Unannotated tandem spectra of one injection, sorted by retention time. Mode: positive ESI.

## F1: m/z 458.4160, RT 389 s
m/z (Th): 339.315 340.318 458.419 345.155 184.869 341.324 256.251
height: 100 23 11 5 5 5 4

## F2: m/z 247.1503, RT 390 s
m/z (Th): 124.059 148.063 120.052 107.030 165.089 125.061 154.052 83.026 98.031 103.023
height: 100 30 12 8 8 5 5 4 4 4

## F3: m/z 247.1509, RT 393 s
m/z (Th): 124.059 148.062 120.054 165.090 107.030 125.062 154.050 70.029 98.030 149.067 103.025
height: 100 25 14 10 10 7 6 4 4 3 3

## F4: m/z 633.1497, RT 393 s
m/z (Th): 633.150 223.047 631.465 631.422 162.883 357.056 225.036 355.061
height: 100 4 3 3 2 2 2 2

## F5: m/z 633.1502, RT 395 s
m/z (Th): 633.149 223.046 357.061 301.050 358.060 356.059 225.027 631.476 631.409
height: 100 4 4 3 3 3 2 2 2

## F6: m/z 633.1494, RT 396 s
m/z (Th): 633.150 631.473 357.059 329.235 123.014 631.414 225.023 193.066 251.105 184.870 311.277 233.106 181.065
height: 100 6 6 6 4 3 3 3 3 2 2 2 2

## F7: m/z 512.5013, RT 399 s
m/z (Th): 256.248 283.250 512.501 284.254 257.250 274.262 509.343 267.102 181.062 311.280 509.249 184.867 211.074 102.064
height: 100 88 65 29 17 9 7 7 6 6 6 5 5 5

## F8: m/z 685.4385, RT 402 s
m/z (Th): 685.438 311.284 297.269 682.634 283.253 123.015 229.103 438.196 683.514 284.795 312.287 383.196 237.094
height: 100 11 8 5 4 3 3 3 3 3 2 2 2

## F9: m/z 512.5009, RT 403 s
m/z (Th): 256.248 283.249 512.501 257.251 284.253 228.215 274.261 184.866 311.282 163.053 509.257 209.056 181.058 123.053
height: 100 63 54 18 11 11 7 7 6 6 5 4 4 4

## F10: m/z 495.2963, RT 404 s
m/z (Th): 495.295 184.869 237.092 441.209 123.016 493.308 493.217 124.994 435.203
height: 100 7 4 4 4 4 3 3 3

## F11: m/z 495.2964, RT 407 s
m/z (Th): 495.296 493.222 184.868 249.130 251.117 165.028 441.208 295.132
height: 100 5 5 3 3 2 2 2

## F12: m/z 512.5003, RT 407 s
m/z (Th): 256.249 283.249 512.502 257.251 284.256 274.259 311.284 184.867 102.062 209.054 510.339 510.842 181.067 158.939
height: 100 61 49 22 12 9 9 8 8 7 6 5 4 4

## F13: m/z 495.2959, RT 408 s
m/z (Th): 495.295 184.867 493.196 158.940 251.107 293.156
height: 100 7 5 4 4 3

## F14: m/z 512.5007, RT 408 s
m/z (Th): 283.248 256.248 512.498 257.250 284.250 274.262 311.286 228.215 171.038 510.263 88.043 85.067 175.010 510.495
height: 100 93 56 26 18 13 11 10 9 7 7 6 6 5

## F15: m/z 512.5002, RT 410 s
m/z (Th): 256.248 283.248 512.500 257.252 284.252 184.866 228.215 274.259 509.305 509.257 181.060 132.961 195.082 312.294
height: 100 89 75 34 21 17 15 12 11 9 8 7 6 6

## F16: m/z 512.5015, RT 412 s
m/z (Th): 256.250 283.251 512.500 284.256 257.251 228.213 184.870 509.302 123.015 311.283 274.261 197.057 258.258 509.249
height: 100 79 49 25 20 15 9 8 8 7 6 5 5 5

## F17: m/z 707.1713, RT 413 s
m/z (Th): 707.169 705.379 607.400 551.325 299.049 705.524 663.450 495.264 371.157 357.068 608.393 284.992 704.463 286.996
height: 100 5 5 4 3 3 3 3 3 3 2 2 2 2

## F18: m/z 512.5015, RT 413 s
m/z (Th): 256.248 283.249 512.500 509.307 284.255 274.264 184.868 257.253 510.317 509.236 172.956 209.060 179.084 339.169
height: 100 93 68 29 26 13 12 12 11 8 7 6 5 5

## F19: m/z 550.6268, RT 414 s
m/z (Th): 550.627 547.356 298.337 193.062 229.136 319.175 509.313 183.127 181.065 326.198 123.053 211.123 293.201 548.423
height: 100 6 5 4 4 4 4 3 3 3 2 2 2 2

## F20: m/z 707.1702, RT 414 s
m/z (Th): 707.170 705.376 495.267 551.317 607.391 705.524 361.018 663.448 552.320 284.802 184.868 496.274 356.066 360.025
height: 100 3 3 2 2 2 2 2 2 1 1 1 1 1

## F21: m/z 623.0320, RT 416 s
m/z (Th): 540.004 623.032 477.984 558.014 393.961 475.989 455.984 415.966 413.970 331.944 289.930 351.951 457.979 541.004
height: 100 84 38 35 27 25 18 15 15 14 9 9 7 7

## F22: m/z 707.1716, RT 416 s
m/z (Th): 707.170 495.266 551.328 357.062 301.043 663.454 705.384 705.513 607.396 184.868 167.033 705.447 356.063 299.051
height: 100 4 3 3 3 3 3 3 2 2 2 2 2 2

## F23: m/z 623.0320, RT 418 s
m/z (Th): 540.004 623.032 558.015 477.985 475.989 393.963 455.982 413.970 415.967 331.944 541.005 351.950 457.979 395.958
height: 100 91 36 33 25 21 20 13 13 11 9 8 7 6

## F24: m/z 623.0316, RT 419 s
m/z (Th): 540.004 623.031 477.984 558.014 393.964 475.988 455.983 413.971 331.943 415.964 351.951 541.006 289.930 457.976
height: 100 89 36 34 24 22 20 16 14 13 11 11 9 8

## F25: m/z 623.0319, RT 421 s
m/z (Th): 540.004 623.031 477.985 558.015 393.964 455.982 475.990 331.943 413.970 415.968 351.949 289.930 541.007 457.979
height: 100 97 45 36 26 25 24 16 15 14 12 11 9 8

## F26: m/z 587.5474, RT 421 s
m/z (Th): 587.546 519.256 184.867 585.446 585.489 531.352 181.063 558.015 520.253 193.060 437.192 585.397
height: 100 4 4 4 4 3 2 2 2 2 2 2

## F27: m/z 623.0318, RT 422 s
m/z (Th): 540.003 623.032 477.985 558.014 475.988 393.962 455.983 413.969 331.943 415.965 351.950 541.006 353.946 287.935
height: 100 91 45 32 25 23 22 21 14 13 12 11 7 7

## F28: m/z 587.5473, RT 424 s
m/z (Th): 587.548 585.438 184.869 585.482 558.018 519.254 585.392 200.935
height: 100 3 2 2 2 1 1 1

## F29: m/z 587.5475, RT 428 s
m/z (Th): 587.547 585.484 519.254 585.433 558.017 310.300 197.055 520.278 158.939 269.116
height: 100 2 2 1 1 1 1 1 1 1

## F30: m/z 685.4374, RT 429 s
m/z (Th): 685.437 311.282
height: 100 1

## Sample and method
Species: Propionibacterium sp.
Instrument: impact HD
Sample: extract: SPE HLB, 100% MeOH elution; medium: TSB; material: culture extract of skin isolate; setting: human skin isolate
Project: Human Skin Microbiome Isolates
MassIVE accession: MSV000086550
